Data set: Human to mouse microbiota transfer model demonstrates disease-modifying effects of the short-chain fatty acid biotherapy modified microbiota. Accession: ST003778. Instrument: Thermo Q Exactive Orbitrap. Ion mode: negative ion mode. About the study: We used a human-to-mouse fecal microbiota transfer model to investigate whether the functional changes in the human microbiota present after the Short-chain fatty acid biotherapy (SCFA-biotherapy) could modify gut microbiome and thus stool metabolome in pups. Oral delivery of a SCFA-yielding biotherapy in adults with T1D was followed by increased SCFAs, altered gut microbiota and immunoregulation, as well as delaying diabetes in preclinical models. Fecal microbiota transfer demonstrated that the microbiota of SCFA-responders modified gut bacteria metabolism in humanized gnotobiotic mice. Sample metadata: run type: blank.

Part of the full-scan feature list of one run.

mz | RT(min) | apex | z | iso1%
216.915 | 16.68 | 2.6e6 | - | -
254.872 | 16.68 | 6.9e5 | - | -
536.729 | 16.68 | 5.1e5 | - | -
244.931 | 16.68 | 2.2e5 | - | -
674.640 | 16.68 | 2.1e5 | - | -
184.929 | 16.68 | 1.6e5 | - | -
160.949 | 16.70 | 2.8e7 | 1 | 3
154.915 | 16.70 | 3.7e6 | - | -
260.905 | 16.70 | 3.1e6 | - | -
118.957 | 16.70 | 2.9e6 | - | -
298.861 | 16.70 | 2.3e6 | - | -
172.917 | 16.70 | 2.2e6 | - | -
200.903 | 16.70 | 1.2e6 | - | -
338.815 | 16.70 | 8.7e5 | - | -
238.887 | 16.70 | 5.3e5 | - | -
300.859 | 16.70 | 5.1e5 | - | -
382.843 | 16.70 | 2.6e5 | - | -
476.723 | 16.70 | 2.1e5 | - | -
500.771 | 16.70 | 1.7e5 | - | -
337.820 | 16.70 | 1.4e5 | - | -
115.975 | 16.70 | 1.3e5 | - | -
182.931 | 16.71 | 1.8e6 | - | -
376.771 | 16.71 | 6.5e5 | - | -
116.947 | 16.71 | 3.7e5 | - | -
157.940 | 16.71 | 2.0e5 | - | -
256.896 | 16.71 | 1.9e5 | - | -
96.989 | 16.71 | 1.7e5 | - | -
304.870 | 16.71 | 1.2e5 | - | -
116.973 | 16.73 | 3.6e5 | - | -
199.908 | 16.73 | 2.5e5 | - | -
160.973 | 16.73 | 2.2e5 | - | -
160.931 | 16.73 | 1.5e5 | - | -
676.637 | 16.73 | 1.4e5 | - | -
516.712 | 16.73 | 1.4e5 | - | -
340.813 | 16.73 | 1.2e5 | - | -
512.684 | 16.74 | 4.1e5 | - | -
242.894 | 16.74 | 2.8e5 | - | -
100.964 | 16.76 | 2.3e5 | - | -
451.328 | 16.77 | 1.8e6 | - | -
116.968 | 16.77 | 3.2e5 | - | -
